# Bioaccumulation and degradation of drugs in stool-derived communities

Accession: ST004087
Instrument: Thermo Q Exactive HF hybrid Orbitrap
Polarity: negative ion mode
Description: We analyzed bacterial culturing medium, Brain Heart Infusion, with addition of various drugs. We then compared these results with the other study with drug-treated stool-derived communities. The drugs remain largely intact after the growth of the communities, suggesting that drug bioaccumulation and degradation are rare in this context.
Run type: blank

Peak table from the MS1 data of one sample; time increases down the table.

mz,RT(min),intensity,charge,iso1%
191.0233,3.06,2.6e4,-,-
255.0262,3.06,2.1e4,-,-
189.9311,3.06,7.9e4,-,-
130.9357,3.06,2.8e4,-,-
281.8723,3.06,2.1e4,-,-
137.8973,3.06,2.1e4,-,-
222.9832,3.06,2.0e4,-,-
104.9530,3.06,2.0e4,-,-
91.0188,3.07,8.4e4,-,-
145.9410,3.07,4.5e4,-,-
90.0269,3.07,2.2e4,-,-
165.8938,3.07,2.1e4,-,-
216.9186,3.07,1.1e5,-,-
163.8967,3.07,5.7e4,-,-
248.9218,3.07,5.2e4,-,-
241.9133,3.07,2.9e4,-,-
157.9306,3.07,2.4e4,-,-
238.8909,3.07,2.4e4,-,-
235.0034,3.07,2.1e4,-,-
306.9093,3.07,2.1e4,-,-
268.8683,3.07,2.1e4,-,-
197.8847,3.07,2.0e4,-,-
216.9093,3.08,2.0e5,-,-
98.9550,3.08,1.2e5,-,-
181.9372,3.08,7.3e4,-,-
179.8821,3.08,7.3e4,-,-
186.9289,3.08,6.8e4,-,-
194.9365,3.08,5.3e4,-,-
316.8438,3.08,4.8e4,-,-
236.8776,3.08,4.3e4,-,-
310.9691,3.08,4.2e4,-,-
198.8849,3.08,4.2e4,-,-
315.8333,3.08,4.0e4,1,31
255.8222,3.08,3.9e4,-,-
332.8595,3.08,3.7e4,-,-
190.9721,3.08,3.4e4,-,-
154.8947,3.08,3.2e4,-,-
273.9423,3.08,3.1e4,-,-
248.8562,3.08,2.9e4,-,-
202.9970,3.08,2.8e4,-,-
294.9532,3.08,2.7e4,-,-
226.9176,3.08,2.7e4,-,-
270.8289,3.08,2.3e4,-,-
210.9402,3.08,2.2e4,-,-
346.8233,3.08,2.1e4,-,-
165.0187,3.08,2.1e4,-,-
314.8962,3.08,2.0e4,-,-
264.8723,3.08,1.3e5,-,-
164.9470,3.08,1.2e5,-,-
237.8879,3.08,4.2e4,-,-
171.9311,3.08,3.8e4,-,-
294.8617,3.08,3.7e4,-,-
191.0654,3.08,3.0e4,-,-
257.8190,3.08,3.0e4,-,-
254.9168,3.08,2.8e4,-,-
238.9007,3.08,2.6e4,-,-
186.8555,3.08,2.5e4,-,-
266.8731,3.08,2.5e4,-,-
200.8804,3.08,2.2e4,-,-
231.9955,3.08,2.1e4,-,-
152.8943,3.09,4.0e4,-,-
154.9180,3.09,3.1e4,-,-
232.9219,3.09,2.9e4,-,-
231.9371,3.09,2.0e4,-,-
91.0049,3.09,4.3e4,-,-
164.9343,3.09,3.5e4,-,-
310.8652,3.09,2.1e4,-,-
342.8147,3.09,3.1e4,-,-
231.9977,3.10,2.3e4,-,-
116.9508,3.10,2.3e4,-,-
74.0238,3.10,2.0e4,-,-
353.0246,3.10,2.0e4,-,-
226.9658,3.11,7.8e4,-,-
90.9993,3.11,2.7e4,-,-
304.9085,3.12,1.0e5,-,-
147.9413,3.12,4.6e4,-,-
210.9496,3.12,3.4e4,-,-
175.9682,3.12,2.3e4,-,-
408.8235,3.12,9.4e4,-,-
340.8362,3.12,9.1e4,1,32
349.8679,3.12,6.5e4,-,-
339.8383,3.12,4.8e4,-,-
340.8545,3.12,3.6e4,-,-
161.8840,3.12,2.2e4,-,-
484.7896,3.12,2.1e4,-,-
306.9076,3.12,2.1e4,-,-
327.8592,3.12,2.1e4,-,-
188.9327,3.13,1.8e5,-,-
338.8591,3.13,9.3e4,-,-
190.8793,3.13,4.8e4,-,-
354.8915,3.13,4.2e4,-,-
486.7658,3.13,3.2e4,-,-
310.8750,3.13,2.4e4,-,-
180.8991,3.13,2.2e5,-,-
386.8414,3.13,1.9e5,-,-
239.9029,3.13,1.3e5,-,-
308.8640,3.13,8.3e4,-,-
191.9317,3.13,8.1e4,-,-
476.7763,3.13,3.3e4,-,-
194.8989,3.13,2.4e4,-,-
278.9095,3.13,2.3e4,-,-
417.8546,3.13,2.0e4,-,-
207.9183,3.14,2.1e5,-,-
136.9090,3.14,1.0e5,-,-
404.8462,3.14,8.5e4,-,-
410.8119,3.14,4.3e4,-,-
326.8300,3.14,3.3e4,-,-
224.9085,3.14,6.4e4,-,-
172.8673,3.14,6.1e4,-,-
342.8247,3.15,7.6e4,-,-
112.9892,3.15,4.7e4,-,-
159.8862,3.15,3.8e4,-,-
307.8560,3.15,2.8e4,-,-
497.0528,3.15,2.2e4,-,-
90.9876,3.15,8.0e4,-,-
199.8865,3.15,4.1e4,-,-
310.8874,3.15,4.1e4,-,-
231.8705,3.15,3.0e4,-,-
384.8454,3.15,2.5e4,-,-
113.0055,3.16,1.3e5,-,-
335.8912,3.16,7.8e4,-,-
482.7892,3.16,4.8e4,-,-
153.8993,3.16,4.1e4,-,-
209.9266,3.16,2.3e4,-,-
366.8572,3.16,2.1e4,-,-
197.8895,3.16,1.2e5,-,-
387.8427,3.16,4.0e4,-,-
376.8512,3.16,3.2e4,-,-
192.9325,3.16,3.0e4,-,-
123.9012,3.16,2.8e4,-,-
267.8744,3.16,2.2e4,-,-
353.8489,3.16,2.1e4,-,-
364.8980,3.16,2.0e4,-,-
126.8802,3.16,6.3e4,-,-
98.9060,3.16,2.4e4,-,-
128.0607,3.16,2.1e4,-,-
334.8632,3.17,4.6e4,-,-
376.8125,3.17,2.6e4,-,-
400.8567,3.17,2.0e4,-,-
182.8961,3.17,7.7e4,-,-
472.8339,3.17,6.6e4,-,-
87.9244,3.17,6.4e4,-,-
358.8436,3.17,2.5e4,-,-
144.9426,3.17,1.1e5,-,-
348.8593,3.17,1.1e5,-,-
242.8998,3.17,5.7e4,-,-
138.9061,3.17,3.3e4,-,-
130.9829,3.17,3.0e4,-,-
259.9186,3.17,2.4e4,-,-
205.9230,3.17,2.0e4,-,-
158.0452,3.18,2.2e4,-,-
191.9279,3.18,4.9e4,-,-
256.9206,3.18,3.8e4,-,-
146.9706,3.18,3.1e4,-,-
157.0864,3.18,2.7e4,-,-
163.0143,3.18,2.2e4,-,-
92.9191,3.19,3.3e4,-,-
277.8767,3.19,2.6e4,-,-
292.8963,3.19,2.2e4,-,-
149.0238,3.19,2.0e4,-,-
275.8798,3.19,6.9e4,-,-
141.8673,3.19,2.2e4,-,-
323.0139,3.19,2.1e4,-,-
171.0068,3.19,2.1e4,-,-
190.8817,3.20,3.8e4,-,-
212.8815,3.20,4.3e4,-,-
190.8879,3.20,2.1e4,-,-
68.9846,3.21,2.6e4,-,-
392.8692,3.21,2.0e4,-,-
112.9633,3.22,1.7e5,-,-
170.8702,3.22,8.7e4,-,-
229.8741,3.22,6.5e4,-,-
88.0395,3.22,1.5e5,-,-
210.8837,3.22,5.2e4,-,-
128.0612,3.23,2.2e4,-,-
472.7826,3.23,2.2e4,-,-
225.8972,3.24,9.6e4,-,-
394.8396,3.24,3.9e4,-,-
171.1021,3.24,2.5e4,-,-
252.9163,3.24,2.5e4,-,-
462.8275,3.24,2.1e4,-,-
466.8167,3.24,7.3e4,-,-
197.9020,3.24,3.0e4,-,-
146.9334,3.24,2.9e4,-,-
316.8970,3.24,2.8e4,-,-
438.8561,3.24,2.5e4,-,-
109.0399,3.24,2.2e4,-,-
322.8869,3.24,3.9e4,-,-
257.9135,3.24,2.7e4,-,-
285.9087,3.25,1.3e5,-,-
456.8615,3.25,4.4e4,-,-
288.9364,3.25,3.7e4,-,-
227.8942,3.25,3.5e4,-,-
327.8589,3.25,2.2e4,-,-
207.9308,3.25,1.5e5,-,-
388.8741,3.25,1.0e5,-,-
111.0079,3.25,5.2e4,-,-
450.8442,3.25,3.6e4,-,-
176.9603,3.25,2.5e4,-,-
145.9301,3.26,3.2e4,-,-
